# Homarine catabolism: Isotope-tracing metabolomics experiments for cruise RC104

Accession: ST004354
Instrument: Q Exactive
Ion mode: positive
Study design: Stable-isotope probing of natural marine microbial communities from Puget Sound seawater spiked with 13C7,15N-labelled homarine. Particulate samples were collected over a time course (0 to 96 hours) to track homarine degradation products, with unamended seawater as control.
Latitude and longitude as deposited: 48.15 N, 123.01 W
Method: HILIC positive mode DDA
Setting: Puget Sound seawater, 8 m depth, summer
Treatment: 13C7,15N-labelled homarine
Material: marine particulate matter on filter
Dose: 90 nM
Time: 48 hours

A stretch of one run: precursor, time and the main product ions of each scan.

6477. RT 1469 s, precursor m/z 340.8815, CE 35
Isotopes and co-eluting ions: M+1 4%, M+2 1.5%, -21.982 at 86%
TALL: 128.9535. MEDIUM: 234.9175 340.8816.

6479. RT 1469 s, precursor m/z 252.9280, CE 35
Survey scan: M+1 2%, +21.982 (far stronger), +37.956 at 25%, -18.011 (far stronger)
TALL: 128.9536. MEDIUM: 226.9364 234.9178. SHORT: 146.9256.

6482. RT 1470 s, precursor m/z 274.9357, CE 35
TALL: 128.9536. MEDIUM: 234.9177.

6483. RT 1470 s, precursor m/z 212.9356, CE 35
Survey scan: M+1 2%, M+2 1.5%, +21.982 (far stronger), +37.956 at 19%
TALL: 128.9536.

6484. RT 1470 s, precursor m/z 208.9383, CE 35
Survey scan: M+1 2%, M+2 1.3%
TALL: 128.9535.

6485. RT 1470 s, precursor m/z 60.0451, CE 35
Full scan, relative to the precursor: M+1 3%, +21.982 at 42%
TALL: 60.0451.

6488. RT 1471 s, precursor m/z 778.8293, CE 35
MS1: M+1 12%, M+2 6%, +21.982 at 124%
TALL: 128.9536 446.8461 486.8386. MEDIUM: 340.8820 504.8489.

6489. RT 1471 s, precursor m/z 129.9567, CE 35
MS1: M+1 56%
TALL: 129.9570. MEDIUM: 62.9825. SHORT: 75.9609.

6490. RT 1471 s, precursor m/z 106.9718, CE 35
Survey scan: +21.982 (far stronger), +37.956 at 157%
TALL: 64.8847 64.9563 67.5987 73.4211 73.4392 73.4712 76.7000 77.8784 80.1512 80.5576 85.7934 90.5662.

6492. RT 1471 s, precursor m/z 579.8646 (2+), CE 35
TALL: 128.9536 393.8639 658.7745.

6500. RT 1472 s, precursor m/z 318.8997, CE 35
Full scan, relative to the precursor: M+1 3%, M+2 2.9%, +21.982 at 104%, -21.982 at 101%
TALL: 128.9536 274.9100. MEDIUM: 234.9175.

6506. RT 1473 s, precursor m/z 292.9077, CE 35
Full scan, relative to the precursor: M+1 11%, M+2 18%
TALL: 128.9536. MEDIUM: 146.9256 226.9363 292.9079.

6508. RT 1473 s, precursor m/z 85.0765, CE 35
TALL: 85.0766. MEDIUM: 58.0659 68.0502. SHORT: 73.0187.

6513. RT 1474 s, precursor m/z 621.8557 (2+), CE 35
TALL: 128.9536 413.8599 658.7748 698.7674. SHORT: 414.3622 552.8112.

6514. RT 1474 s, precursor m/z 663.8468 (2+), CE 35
TALL: 128.9536 446.8459 764.7385. SHORT: 447.3479 658.7745.

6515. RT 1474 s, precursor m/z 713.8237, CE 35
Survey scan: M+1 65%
TALL: 78.9563 128.9536. MEDIUM: 122.9454 144.9275 218.2258 496.8189 608.7776. SHORT: 69.9216 73.0464 538.6326.

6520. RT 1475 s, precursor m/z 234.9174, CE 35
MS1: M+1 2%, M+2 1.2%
TALL: 128.9536.

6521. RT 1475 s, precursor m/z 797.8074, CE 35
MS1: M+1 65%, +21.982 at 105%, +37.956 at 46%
TALL: 128.9535 144.9273. SHORT: 78.9561 219.1719.

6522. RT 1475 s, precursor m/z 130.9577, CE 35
TALL: 130.9578. MEDIUM: 62.9825. SHORT: 79.9753.

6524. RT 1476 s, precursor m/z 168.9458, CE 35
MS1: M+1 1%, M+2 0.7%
TALL: 128.9535.

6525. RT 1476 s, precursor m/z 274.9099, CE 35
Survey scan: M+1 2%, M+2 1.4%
TALL: 128.9535. MEDIUM: 234.9176 274.9100.

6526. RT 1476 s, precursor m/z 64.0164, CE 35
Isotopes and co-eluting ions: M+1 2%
TALL: 50.6666 53.9868 54.5768 58.9023.

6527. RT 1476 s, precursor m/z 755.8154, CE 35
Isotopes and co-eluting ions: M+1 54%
TALL: 78.9563 128.9536 144.9274 213.8529. MEDIUM: 62.9825 122.9455 507.8147 569.7875. SHORT: 301.9763 568.7837.

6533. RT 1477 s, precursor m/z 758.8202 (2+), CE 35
TALL: 128.9535 910.6948. MEDIUM: 764.7385 870.7027. SHORT: 888.7138 911.6979.

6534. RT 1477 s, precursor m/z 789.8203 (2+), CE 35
TALL: 128.9535 910.6951. MEDIUM: 519.8244 764.7383 870.7026. SHORT: 888.7133 911.6992.

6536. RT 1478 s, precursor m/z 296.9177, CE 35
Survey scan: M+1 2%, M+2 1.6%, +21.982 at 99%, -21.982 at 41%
TALL: 128.9536 234.9177. SHORT: 252.9286.

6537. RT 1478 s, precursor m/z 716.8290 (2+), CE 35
TALL: 128.9536 446.8460 486.8384 499.8282 870.7028. MEDIUM: 340.8817 504.8489 888.7131. SHORT: 464.8571 764.7384.

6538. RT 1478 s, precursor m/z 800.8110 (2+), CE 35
TALL: 128.9536 552.8104. MEDIUM: 976.6674.

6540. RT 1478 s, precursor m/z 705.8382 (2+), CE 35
TALL: 128.9536 466.8427 764.7393. MEDIUM: 446.8464 467.3445 658.7755 822.7425 870.7029.

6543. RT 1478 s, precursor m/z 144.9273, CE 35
TALL: 144.9274. SHORT: 50.8382 59.1883 59.3103 64.9422 67.6334 73.5226 73.5721 73.5748 75.8202 76.7823 77.4303 94.6506.

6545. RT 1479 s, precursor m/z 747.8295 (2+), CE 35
TALL: 128.9536 499.8282 870.7029. MEDIUM: 764.7393 888.7138. SHORT: 500.3304 658.7755.

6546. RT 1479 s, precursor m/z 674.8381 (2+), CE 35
TALL: 128.9535 466.8422 764.7386. MEDIUM: 144.9274 446.8460 467.3440 658.7742 822.7415 870.7032.

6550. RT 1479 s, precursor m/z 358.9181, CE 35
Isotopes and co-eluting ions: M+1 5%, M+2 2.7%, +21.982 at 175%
TALL: 128.9536. MEDIUM: 340.8817. SHORT: 234.9176.

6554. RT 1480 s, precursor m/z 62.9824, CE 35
TALL: 62.9825. SHORT: 60.7071.

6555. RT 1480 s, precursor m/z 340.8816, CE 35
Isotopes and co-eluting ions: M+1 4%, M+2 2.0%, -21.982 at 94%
TALL: 128.9536. MEDIUM: 234.9176 340.8818.

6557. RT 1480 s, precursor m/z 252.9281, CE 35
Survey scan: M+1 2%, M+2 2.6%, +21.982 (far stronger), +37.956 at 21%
TALL: 128.9536. MEDIUM: 234.9176. SHORT: 146.9256 226.9363.

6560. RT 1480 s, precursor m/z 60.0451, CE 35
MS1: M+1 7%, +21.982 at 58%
TALL: 60.0451.

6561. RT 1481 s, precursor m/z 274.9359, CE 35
TALL: 128.9535. MEDIUM: 234.9176.

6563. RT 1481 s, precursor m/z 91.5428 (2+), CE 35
TALL: 80.0349 100.0248 118.0352. MEDIUM: 54.7919 57.3792 60.7498 69.9340 72.8908 72.9841 76.1158 96.7483 100.6967 101.0256 108.9603 112.0337 119.3666 123.6984 127.8445 155.9061 162.9523 164.1186 164.6895.

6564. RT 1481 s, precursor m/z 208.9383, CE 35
TALL: 128.9536.

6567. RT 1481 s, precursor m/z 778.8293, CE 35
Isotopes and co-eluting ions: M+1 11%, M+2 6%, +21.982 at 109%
TALL: 128.9536 446.8462 486.8387. MEDIUM: 340.8819 504.8497.

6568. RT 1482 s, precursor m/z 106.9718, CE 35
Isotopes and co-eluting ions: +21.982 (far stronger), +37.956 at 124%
TALL: 50.2620 50.6006 53.7455 62.4466 67.6597 67.6693 70.4107 71.4426 73.4863 73.5691 80.1527.

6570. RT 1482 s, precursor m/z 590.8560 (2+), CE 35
TALL: 128.9536 413.8598 698.7673. MEDIUM: 658.7747.

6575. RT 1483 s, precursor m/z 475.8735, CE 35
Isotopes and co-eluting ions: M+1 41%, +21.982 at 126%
TALL: 128.9536. SHORT: 213.8937.

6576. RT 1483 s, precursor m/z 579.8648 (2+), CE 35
TALL: 128.9536 393.8640 658.7744.

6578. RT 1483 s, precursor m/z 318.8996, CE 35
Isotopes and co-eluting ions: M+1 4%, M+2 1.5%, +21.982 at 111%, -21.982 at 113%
TALL: 128.9536 274.9101. MEDIUM: 234.9178. SHORT: 215.1809.

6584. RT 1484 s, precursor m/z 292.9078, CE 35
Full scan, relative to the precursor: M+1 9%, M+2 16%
TALL: 128.9535. MEDIUM: 146.9255 226.9363 292.9078.

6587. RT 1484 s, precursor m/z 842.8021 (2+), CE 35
TALL: 128.9535 572.8064 976.6669 1016.6592. MEDIUM: 573.3081 764.7386 870.7028 1082.6311. SHORT: 594.7952.

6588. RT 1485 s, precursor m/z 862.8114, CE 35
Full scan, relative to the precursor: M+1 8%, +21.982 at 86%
TALL: 128.9535 552.8101.

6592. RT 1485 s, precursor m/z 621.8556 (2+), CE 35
TALL: 128.9535 413.8598 658.7745 698.7668. MEDIUM: 214.0444. SHORT: 414.3619.

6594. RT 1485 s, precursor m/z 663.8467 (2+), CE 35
TALL: 128.9536 446.8460 764.7388. MEDIUM: 447.3475. SHORT: 658.7761.

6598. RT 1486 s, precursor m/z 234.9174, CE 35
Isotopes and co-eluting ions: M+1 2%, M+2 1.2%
TALL: 128.9535.

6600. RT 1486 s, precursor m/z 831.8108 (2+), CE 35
TALL: 128.9536 552.8102 976.6667. MEDIUM: 553.3119 764.7392 870.7029.

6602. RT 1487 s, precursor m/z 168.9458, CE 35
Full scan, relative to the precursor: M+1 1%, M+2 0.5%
TALL: 128.9535.

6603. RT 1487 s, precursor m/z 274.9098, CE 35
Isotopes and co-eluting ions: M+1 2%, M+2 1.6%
TALL: 128.9536. MEDIUM: 234.9176 274.9100.

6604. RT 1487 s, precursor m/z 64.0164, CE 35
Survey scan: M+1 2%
TALL: 52.0187 60.6680 61.6268.

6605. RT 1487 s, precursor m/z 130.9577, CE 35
TALL: 130.9578. MEDIUM: 62.9825. SHORT: 96.0725.

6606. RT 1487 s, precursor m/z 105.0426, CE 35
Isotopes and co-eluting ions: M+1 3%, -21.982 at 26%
TALL: 55.3540 55.8189 55.8836 62.6373 63.1199 75.4807 78.3217 84.0367 89.5404.

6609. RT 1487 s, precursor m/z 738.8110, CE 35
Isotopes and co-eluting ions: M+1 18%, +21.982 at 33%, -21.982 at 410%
TALL: 128.9535 552.8099.

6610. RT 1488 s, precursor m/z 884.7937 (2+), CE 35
TALL: 128.9535 552.8101 592.8027 605.7921 1082.6309. SHORT: 446.8460 606.2938 870.7032 976.6672.

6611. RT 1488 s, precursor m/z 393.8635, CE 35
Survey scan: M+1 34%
TALL: 128.9535.

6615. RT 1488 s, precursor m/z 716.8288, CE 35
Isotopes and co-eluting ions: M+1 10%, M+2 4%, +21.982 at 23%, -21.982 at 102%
TALL: 128.9536 486.8386. MEDIUM: 340.8818 446.8461 499.8282.

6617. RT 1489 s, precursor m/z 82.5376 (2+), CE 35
TALL: 71.0298 80.0350. MEDIUM: 71.5299 100.0247. SHORT: 82.5376 118.0351.
